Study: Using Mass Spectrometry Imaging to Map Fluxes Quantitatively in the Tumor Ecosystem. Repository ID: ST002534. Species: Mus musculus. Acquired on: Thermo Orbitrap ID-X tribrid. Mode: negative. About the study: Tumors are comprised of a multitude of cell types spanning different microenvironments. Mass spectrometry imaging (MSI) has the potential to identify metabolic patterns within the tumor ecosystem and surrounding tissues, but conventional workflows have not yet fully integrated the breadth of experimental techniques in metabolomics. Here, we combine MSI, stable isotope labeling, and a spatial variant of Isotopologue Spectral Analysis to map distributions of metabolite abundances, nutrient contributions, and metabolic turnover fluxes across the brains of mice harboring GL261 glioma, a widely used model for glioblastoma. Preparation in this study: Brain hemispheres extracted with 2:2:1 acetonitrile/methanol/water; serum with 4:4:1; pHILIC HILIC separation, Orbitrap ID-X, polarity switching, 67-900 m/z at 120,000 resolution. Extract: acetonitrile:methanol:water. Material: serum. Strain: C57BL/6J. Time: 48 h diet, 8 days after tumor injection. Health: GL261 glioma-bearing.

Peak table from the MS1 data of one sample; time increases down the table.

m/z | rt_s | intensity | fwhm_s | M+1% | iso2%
197.042 | 160 | 2.6e3 | 15 | - | -
412.826 | 160 | 2.5e3 | 34 | - | -
87.045 | 162 | 4.0e4 | 13 | - | -
213.115 | 162 | 1.4e4 | 17 | 17 | -
185.155 | 162 | 1.1e4 | 128 | - | -
124.995 | 162 | 1.0e4 | 11 | - | -
191.020 | 162 | 7.7e3 | 17 | - | -
112.053 | 162 | 6.5e3 | 13 | - | -
372.972 | 162 | 4.3e3 | 17 | - | -
285.271 | 162 | 4.2e3 | 93 | - | -
112.956 | 162 | 3.2e3 | 36 | - | -
106.053 | 162 | 3.2e3 | 15 | - | -
212.837 | 162 | 2.9e3 | 34 | - | -
107.053 | 162 | 2.9e3 | 26 | - | -
151.040 | 162 | 2.9e3 | 40 | - | -
212.981 | 162 | 2.5e3 | 23 | - | -
131.035 | 164 | 1.8e4 | 13 | 16 | -
111.021 | 164 | 1.0e4 | 19 | - | -
106.982 | 164 | 4.8e3 | 21 | - | -
95.981 | 164 | 3.2e3 | 17 | - | -
213.150 | 164 | 3.1e3 | 102 | - | -
155.071 | 164 | 3.1e3 | 106 | - | -
131.990 | 164 | 3.1e3 | 49 | - | -
333.156 | 164 | 3.0e3 | 43 | - | -
214.835 | 164 | 2.6e3 | 32 | - | -
254.221 | 164 | 2.6e3 | 74 | - | -
201.113 | 166 | 2.7e4 | 17 | 10 | -
213.113 | 166 | 2.0e4 | 19 | 12 | -
125.995 | 166 | 1.1e4 | 13 | - | -
299.956 | 166 | 5.6e3 | 23 | - | -
454.913 | 166 | 5.6e3 | 19 | - | -
100.053 | 166 | 4.9e3 | 26 | - | -
237.150 | 166 | 4.1e3 | 93 | - | -
377.934 | 166 | 3.8e3 | 21 | - | -
306.102 | 166 | 3.8e3 | 30 | - | -
440.873 | 166 | 3.4e3 | 68 | - | -
285.134 | 166 | 3.4e3 | 74 | - | -
480.909 | 166 | 3.4e3 | 17 | - | -
197.040 | 166 | 2.9e3 | 23 | - | -
277.932 | 166 | 2.6e3 | 53 | - | -
109.041 | 166 | 2.5e3 | 41 | - | -
298.958 | 168 | 1.2e5 | 17 | 3 | 4
129.039 | 168 | 1.1e5 | 19 | - | -
131.046 | 168 | 5.6e4 | 19 | - | -
376.935 | 168 | 3.7e4 | 17 | 13 | 12
129.056 | 168 | 3.0e4 | 55 | - | -
201.115 | 168 | 1.9e4 | 17 | 14 | -
101.061 | 168 | 1.9e4 | 73 | - | -
306.943 | 168 | 7.5e3 | 17 | - | -
379.978 | 168 | 5.6e3 | 28 | 38 | -
194.942 | 168 | 5.4e3 | 51 | - | -
133.053 | 168 | 5.3e3 | 17 | - | -
384.920 | 168 | 5.2e3 | 15 | - | -
127.040 | 168 | 4.9e3 | 80 | - | -
185.120 | 168 | 3.1e3 | 26 | - | -
302.929 | 168 | 3.1e3 | 21 | - | -
202.969 | 168 | 2.7e3 | 19 | - | -
79.958 | 170 | 1.4e5 | 21 | - | -
130.042 | 170 | 1.1e5 | 21 | - | -
249.008 | 170 | 4.7e4 | 15 | 6 | -
132.049 | 170 | 1.4e4 | 26 | - | -
124.994 | 170 | 1.3e4 | 19 | - | -
106.981 | 170 | 7.2e3 | 21 | - | -
242.221 | 170 | 6.1e3 | 132 | - | -
144.030 | 170 | 5.1e3 | 19 | - | -
298.946 | 170 | 3.0e3 | 23 | - | -
78.960 | 170 | 2.8e3 | 19 | - | -
269.215 | 170 | 2.6e3 | 34 | - | -
336.080 | 170 | 2.6e3 | 21 | - | -
306.014 | 170 | 2.6e3 | 21 | - | -
143.109 | 172 | 9.8e3 | 66 | - | -
124.995 | 172 | 9.7e3 | 13 | - | -
96.960 | 172 | 6.4e3 | 91 | - | -
306.945 | 172 | 3.7e3 | 17 | - | -
112.988 | 172 | 3.3e3 | 26 | - | -
211.098 | 172 | 2.7e3 | 49 | - | -
166.055 | 175 | 8.3e4 | 96 | - | -
302.001 | 175 | 2.3e4 | 28 | 27 | 22
99.046 | 175 | 1.5e4 | 11 | - | -
171.104 | 175 | 1.2e4 | 76 | - | -
204.030 | 175 | 1.2e4 | 15 | - | -
255.242 | 175 | 9.7e3 | 57 | - | -
95.953 | 175 | 8.0e3 | 23 | - | -
160.040 | 175 | 7.3e3 | 15 | - | -
204.032 | 175 | 7.2e3 | 15 | - | -
135.976 | 175 | 7.1e3 | 11 | - | -
212.835 | 175 | 5.9e3 | 43 | - | -
71.014 | 175 | 5.8e3 | 15 | - | -
174.955 | 175 | 4.1e3 | 59 | - | -
146.025 | 175 | 2.9e3 | 95 | - | -
149.061 | 175 | 2.6e3 | 62 | - | -
91.040 | 177 | 1.5e5 | 13 | 3 | 4
94.050 | 177 | 4.7e4 | 11 | - | -
96.978 | 177 | 3.2e4 | 47 | - | -
123.902 | 177 | 1.7e4 | 38 | - | -
119.035 | 177 | 1.4e4 | 17 | - | -
123.903 | 177 | 9.0e3 | 30 | - | -
133.052 | 177 | 8.0e3 | 26 | - | -
304.007 | 177 | 7.1e3 | 28 | - | -
157.089 | 177 | 6.5e3 | 53 | - | -
305.010 | 177 | 4.6e3 | 21 | - | -
172.961 | 177 | 4.2e3 | 9 | - | -
143.035 | 177 | 4.2e3 | 15 | - | -
83.025 | 179 | 3.2e4 | 45 | - | -
75.962 | 179 | 1.6e4 | 49 | - | -
77.970 | 179 | 1.5e4 | 34 | - | -
194.908 | 179 | 1.2e4 | 23 | - | -
173.082 | 179 | 6.3e3 | 36 | - | -
119.036 | 179 | 5.9e3 | 36 | - | -
115.077 | 179 | 5.6e3 | 96 | - | -
132.050 | 179 | 5.5e3 | 28 | - | -
151.061 | 179 | 4.2e3 | 11 | - | -
160.042 | 179 | 3.9e3 | 11 | - | -
297.244 | 179 | 3.6e3 | 110 | - | -
91.024 | 179 | 3.1e3 | 19 | - | -
80.917 | 181 | 1.3e5 | 9 | - | -
95.980 | 181 | 6.3e4 | 45 | - | -
75.009 | 181 | 2.4e4 | 11 | - | -
182.989 | 181 | 2.3e4 | 55 | - | -
135.066 | 181 | 1.9e4 | 11 | - | -
374.078 | 181 | 1.7e4 | 23 | 20 | -
137.967 | 181 | 1.3e4 | 119 | - | -
129.092 | 181 | 8.3e3 | 82 | - | -
276.934 | 181 | 7.7e3 | 68 | - | -
98.956 | 181 | 6.1e3 | 85 | - | -
164.058 | 181 | 4.8e3 | 15 | - | -
459.328 | 181 | 4.8e3 | 70 | - | -
156.946 | 181 | 3.3e3 | 47 | - | -
219.175 | 181 | 3.3e3 | 110 | - | -
159.068 | 181 | 3.1e3 | 74 | - | -
215.094 | 181 | 3.0e3 | 17 | - | -
199.134 | 181 | 2.9e3 | 125 | - | -
187.099 | 181 | 2.7e3 | 53 | - | -
227.203 | 183 | 1.5e5 | 51 | 6 | -
171.139 | 183 | 4.1e4 | 70 | 8 | -
146.046 | 183 | 4.1e4 | 17 | - | -
85.030 | 183 | 2.7e4 | 51 | - | -
146.908 | 183 | 2.6e4 | 83 | - | -
182.990 | 183 | 1.4e4 | 49 | - | -
121.029 | 183 | 1.2e4 | 49 | - | -
142.917 | 183 | 6.6e3 | 11 | - | -
369.061 | 183 | 6.4e3 | 15 | - | -
185.156 | 183 | 6.4e3 | 96 | - | -
137.024 | 183 | 5.6e3 | 13 | - | -
171.068 | 183 | 5.3e3 | 13 | - | -
148.052 | 183 | 4.3e3 | 23 | - | -
80.965 | 183 | 4.3e3 | 66 | - | -
163.078 | 183 | 3.4e3 | 66 | - | -
127.076 | 183 | 3.2e3 | 15 | - | -
223.028 | 183 | 2.8e3 | 28 | - | -
312.175 | 183 | 2.8e3 | 23 | - | -
395.870 | 183 | 2.7e3 | 13 | - | -
196.075 | 183 | 2.7e3 | 19 | - | -
171.066 | 185 | 1.2e4 | 15 | - | -
129.040 | 185 | 1.2e4 | 6 | - | -
146.047 | 185 | 1.2e4 | 26 | - | -
381.007 | 185 | 1.0e4 | 15 | - | -
135.068 | 185 | 6.2e3 | 13 | - | -
306.058 | 185 | 5.6e3 | 13 | - | -
131.047 | 185 | 5.2e3 | 9 | - | -
283.275 | 185 | 4.0e3 | 87 | - | -
196.073 | 185 | 3.5e3 | 53 | - | -
200.176 | 185 | 2.7e3 | 70 | - | -
137.026 | 185 | 2.7e3 | 13 | - | -
114.030 | 185 | 2.7e3 | 17 | - | -
332.860 | 187 | 3.3e4 | 13 | - | -
279.236 | 187 | 1.5e4 | 15 | - | -
247.076 | 187 | 1.0e4 | 15 | - | -
165.019 | 187 | 8.6e3 | 11 | - | -
116.930 | 187 | 8.4e3 | 64 | - | -
101.062 | 187 | 7.5e3 | 36 | - | -
372.105 | 187 | 7.3e3 | 17 | - | -
198.956 | 187 | 5.7e3 | 43 | - | -
246.075 | 187 | 5.1e3 | 17 | - | -
251.089 | 187 | 5.1e3 | 17 | - | -
121.031 | 187 | 5.1e3 | 57 | - | -
115.041 | 187 | 4.9e3 | 83 | - | -
410.838 | 187 | 4.4e3 | 9 | - | -
373.108 | 187 | 4.1e3 | 11 | - | -
408.839 | 187 | 3.5e3 | 9 | - | -
303.030 | 187 | 3.3e3 | 8 | - | -
430.994 | 187 | 3.1e3 | 60 | - | -
111.021 | 190 | 1.4e5 | 13 | 4 | 4
248.079 | 190 | 1.6e4 | 17 | - | -
189.042 | 190 | 1.4e4 | 23 | - | -
112.023 | 190 | 1.2e4 | 15 | - | -
195.061 | 190 | 9.9e3 | 19 | - | -
250.086 | 190 | 8.0e3 | 17 | - | -
249.085 | 190 | 7.1e3 | 13 | - | -
93.002 | 190 | 5.2e3 | 15 | - | -
192.050 | 190 | 4.6e3 | 23 | - | -
374.113 | 190 | 3.4e3 | 9 | - | -
502.991 | 190 | 3.2e3 | 15 | - | -
167.035 | 190 | 3.1e3 | 15 | - | -
172.144 | 190 | 2.7e3 | 30 | - | -
199.099 | 192 | 9.0e4 | 13 | 5 | -
329.009 | 192 | 3.3e4 | 13 | - | -
330.004 | 192 | 2.8e4 | 15 | - | -
331.007 | 192 | 2.6e4 | 15 | - | -
189.040 | 192 | 2.3e4 | 23 | 14 | -
330.013 | 192 | 1.7e4 | 17 | - | -
327.997 | 192 | 1.7e4 | 15 | - | -
425.014 | 192 | 1.5e4 | 15 | 21 | -
249.083 | 192 | 1.4e4 | 15 | - | -
244.066 | 192 | 1.3e4 | 17 | 27 | -
248.082 | 192 | 1.1e4 | 23 | - | -
99.045 | 192 | 1.1e4 | 28 | - | -
246.072 | 192 | 9.9e3 | 15 | - | -
241.108 | 192 | 8.6e3 | 26 | - | -
250.088 | 192 | 7.7e3 | 17 | - | -
241.111 | 192 | 7.1e3 | 19 | - | -
225.972 | 192 | 6.6e3 | 17 | - | -
265.045 | 192 | 6.1e3 | 15 | - | -
487.134 | 192 | 6.1e3 | 13 | - | -
195.063 | 192 | 6.0e3 | 23 | - | -
227.970 | 192 | 5.9e3 | 19 | - | -
159.920 | 192 | 5.0e3 | 81 | - | -
201.822 | 192 | 4.9e3 | 21 | - | -
334.017 | 192 | 4.9e3 | 13 | - | -
424.018 | 192 | 3.5e3 | 13 | - | -
155.109 | 192 | 3.5e3 | 34 | - | -
251.092 | 192 | 3.4e3 | 11 | - | -
417.323 | 192 | 3.2e3 | 30 | - | -
80.940 | 192 | 3.2e3 | 23 | - | -
273.956 | 192 | 3.1e3 | 51 | - | -
199.824 | 192 | 2.9e3 | 28 | - | -
454.151 | 192 | 2.9e3 | 11 | - | -
78.941 | 192 | 2.8e3 | 17 | - | -
265.151 | 192 | 2.7e3 | 62 | - | -
377.123 | 192 | 2.7e3 | 11 | - | -
214.190 | 192 | 2.6e3 | 64 | - | -
199.098 | 194 | 5.3e4 | 17 | 9 | -
222.765 | 194 | 3.5e4 | 30 | - | -
224.763 | 194 | 2.7e4 | 28 | - | -
328.006 | 194 | 2.4e4 | 15 | - | -
180.842 | 194 | 1.9e4 | 15 | - | -
329.001 | 194 | 1.8e4 | 15 | - | -
332.011 | 194 | 1.7e4 | 15 | - | -
116.929 | 194 | 1.6e4 | 76 | - | -
325.999 | 194 | 1.6e4 | 17 | - | -
326.994 | 194 | 1.5e4 | 13 | - | -
333.014 | 194 | 1.2e4 | 15 | - | -
220.767 | 194 | 1.1e4 | 30 | - | -
178.846 | 194 | 1.0e4 | 17 | - | -
331.016 | 194 | 1.0e4 | 17 | - | -
220.769 | 194 | 9.6e3 | 34 | - | -
255.225 | 194 | 8.4e3 | 32 | - | -
269.251 | 194 | 7.5e3 | 45 | - | -
358.856 | 194 | 7.1e3 | 19 | - | -
137.968 | 194 | 5.7e3 | 83 | - | -
226.763 | 194 | 3.6e3 | 25 | - | -
225.975 | 194 | 3.4e3 | 11 | - | -
187.072 | 194 | 3.2e3 | 21 | - | -
327.003 | 196 | 3.2e4 | 17 | - | -
303.681 | 196 | 2.9e4 | 28 | - | -
178.844 | 196 | 1.8e4 | 17 | - | -
245.080 | 196 | 1.4e4 | 15 | 18 | 52
180.844 | 196 | 1.1e4 | 17 | - | -
258.921 | 196 | 1.1e4 | 78 | - | -
198.954 | 196 | 1.0e4 | 82 | - | -
376.867 | 196 | 8.2e3 | 13 | - | -
299.685 | 196 | 6.7e3 | 26 | - | -
374.869 | 196 | 6.1e3 | 17 | - | -
176.905 | 196 | 6.0e3 | 15 | - | -
174.907 | 196 | 5.2e3 | 17 | - | -
135.968 | 196 | 5.0e3 | 26 | - | -
311.701 | 196 | 4.9e3 | 17 | - | -
80.922 | 196 | 4.2e3 | 21 | - | -
313.699 | 196 | 4.0e3 | 13 | - | -
80.894 | 196 | 3.9e3 | 21 | - | -
332.019 | 196 | 3.9e3 | 13 | - | -
254.935 | 196 | 3.5e3 | 28 | - | -
78.923 | 196 | 3.5e3 | 11 | - | -
290.007 | 196 | 3.2e3 | 36 | - | -
245.078 | 198 | 2.4e4 | 15 | 10 | -
301.684 | 198 | 2.2e4 | 26 | - | -
305.680 | 198 | 1.8e4 | 26 | - | -
111.021 | 198 | 1.5e4 | 13 | - | -
325.004 | 198 | 1.4e4 | 13 | - | -
276.932 | 198 | 1.2e4 | 66 | - | -
128.037 | 198 | 9.5e3 | 15 | - | -
276.966 | 198 | 8.5e3 | 53 | - | -
254.933 | 198 | 6.8e3 | 19 | - | -
252.935 | 198 | 6.8e3 | 17 | - | -
258.924 | 198 | 6.7e3 | 88 | - | -
356.859 | 198 | 6.7e3 | 17 | - | -
375.100 | 198 | 6.0e3 | 25 | - | -
142.922 | 198 | 5.5e3 | 11 | - | -
260.954 | 198 | 4.2e3 | 15 | - | -
531.257 | 198 | 4.2e3 | 45 | - | -
174.909 | 198 | 4.0e3 | 11 | - | -
380.906 | 198 | 3.2e3 | 11 | - | -
275.953 | 198 | 3.2e3 | 34 | - | -
292.005 | 198 | 3.0e3 | 36 | - | -
307.085 | 198 | 2.8e3 | 11 | - | -
257.924 | 198 | 2.8e3 | 38 | - | -
272.944 | 200 | 2.1e4 | 38 | - | -
270.946 | 200 | 1.8e4 | 49 | - | -
142.921 | 200 | 9.3e3 | 13 | - | -
260.780 | 200 | 8.7e3 | 34 | - | -
278.964 | 200 | 7.6e3 | 40 | - | -
518.851 | 200 | 7.4e3 | 23 | - | -
300.040 | 200 | 6.0e3 | 32 | - | -
276.968 | 200 | 5.4e3 | 51 | - | -
226.986 | 200 | 5.2e3 | 23 | - | -
533.254 | 200 | 5.2e3 | 38 | - | -
226.761 | 200 | 5.1e3 | 38 | - | -
373.103 | 200 | 5.0e3 | 30 | - | -
273.958 | 200 | 4.2e3 | 21 | - | -
299.688 | 200 | 4.0e3 | 21 | - | -
252.938 | 200 | 3.9e3 | 19 | - | -
318.982 | 200 | 3.8e3 | 30 | - | -
307.677 | 200 | 3.4e3 | 21 | - | -
110.976 | 200 | 3.4e3 | 60 | - | -
473.283 | 200 | 3.3e3 | 64 | - | -
436.859 | 200 | 3.3e3 | 15 | - | -
99.926 | 200 | 3.2e3 | 64 | - | -
311.296 | 200 | 3.0e3 | 68 | - | -
237.840 | 200 | 2.9e3 | 19 | - | -
222.767 | 202 | 2.3e4 | 28 | - | -
224.765 | 202 | 1.5e4 | 23 | - | -
148.908 | 202 | 6.3e3 | 62 | - | -
224.988 | 202 | 3.6e3 | 15 | - | -
112.956 | 202 | 3.5e3 | 11 | - | -
235.841 | 202 | 3.2e3 | 45 | - | -
517.854 | 202 | 3.1e3 | 32 | - | -
275.957 | 202 | 2.6e3 | 11 | - | -
146.910 | 204 | 1.3e4 | 72 | - | -
258.785 | 204 | 9.6e3 | 30 | - | -
255.226 | 204 | 9.2e3 | 34 | - | -
434.836 | 204 | 7.3e3 | 34 | - | -
171.849 | 204 | 6.9e3 | 34 | - | -
273.000 | 204 | 6.2e3 | 15 | - | -
312.851 | 204 | 3.5e3 | 32 | - | -
315.694 | 204 | 3.5e3 | 28 | - | -
278.014 | 204 | 2.7e3 | 13 | - | -
259.058 | 207 | 1.8e4 | 15 | - | -
78.917 | 207 | 1.4e4 | 15 | - | -
335.902 | 207 | 1.2e4 | 108 | - | -
96.978 | 207 | 1.1e4 | 17 | - | -
313.696 | 207 | 8.0e3 | 30 | - | -
132.930 | 207 | 6.7e3 | 25 | - | -
255.884 | 207 | 5.8e3 | 45 | - | -
459.021 | 207 | 5.2e3 | 17 | - | -
303.066 | 207 | 4.0e3 | 17 | - | -
245.097 | 207 | 4.0e3 | 17 | - | -
272.883 | 207 | 4.0e3 | 32 | - | -
441.010 | 207 | 3.7e3 | 13 | - | -
380.046 | 207 | 3.4e3 | 13 | - | -
375.022 | 207 | 2.6e3 | 15 | - | -
279.018 | 209 | 7.6e4 | 15 | - | -
281.016 | 209 | 6.0e4 | 15 | - | -
198.088 | 209 | 2.0e4 | 15 | - | -
258.782 | 209 | 1.7e4 | 32 | - | -
102.057 | 209 | 1.1e4 | 17 | - | -
270.948 | 209 | 1.1e4 | 34 | - | -
311.698 | 209 | 8.3e3 | 32 | - | -
356.995 | 209 | 8.2e3 | 15 | - | -
310.902 | 209 | 6.9e3 | 32 | - | -
101.025 | 209 | 6.6e3 | 36 | - | -
221.073 | 209 | 6.6e3 | 13 | - | -
258.110 | 209 | 5.3e3 | 13 | - | -
260.783 | 209 | 5.0e3 | 32 | - | -
310.905 | 209 | 4.8e3 | 25 | - | -
319.027 | 209 | 4.8e3 | 21 | - | -
226.988 | 209 | 3.7e3 | 17 | - | -
416.873 | 209 | 2.9e3 | 27 | - | -
309.700 | 209 | 2.9e3 | 23 | - | -
176.929 | 209 | 2.9e3 | 19 | - | -
314.848 | 209 | 2.5e3 | 25 | - | -
298.946 | 209 | 2.5e3 | 34 | - | -
193.073 | 211 | 1.1e5 | 11 | 3 | -
169.850 | 211 | 8.6e4 | 17 | - | -
167.852 | 211 | 3.7e4 | 30 | - | -
381.043 | 211 | 1.8e4 | 19 | - | -
198.090 | 211 | 1.2e4 | 15 | - | -
253.092 | 211 | 1.2e4 | 15 | - | -
358.994 | 211 | 8.2e3 | 17 | - | -
256.878 | 211 | 7.8e3 | 34 | - | -
436.833 | 211 | 7.8e3 | 47 | - | -
256.784 | 211 | 7.5e3 | 36 | - | -
274.996 | 211 | 7.3e3 | 19 | - | -
272.997 | 211 | 6.7e3 | 21 | - | -
256.787 | 211 | 4.8e3 | 28 | - | -
200.095 | 211 | 4.5e3 | 13 | - | -
370.871 | 211 | 4.1e3 | 11 | - | -
224.990 | 211 | 3.5e3 | 11 | - | -
105.038 | 211 | 3.2e3 | 13 | - | -
239.142 | 211 | 2.8e3 | 36 | - | -
111.000 | 211 | 2.7e3 | 100 | - | -
169.850 | 213 | 9.6e4 | 13 | - | -
167.852 | 213 | 4.7e4 | 15 | - | -
130.931 | 213 | 4.0e4 | 27 | - | -
171.139 | 213 | 2.8e4 | 25 | - | -
171.848 | 213 | 1.5e4 | 30 | - | -
132.929 | 213 | 1.2e4 | 34 | - | -
147.047 | 213 | 9.5e3 | 13 | - | -
255.241 | 213 | 8.3e3 | 40 | - | -
199.098 | 213 | 8.3e3 | 19 | - | -
253.095 | 213 | 7.1e3 | 17 | - | -
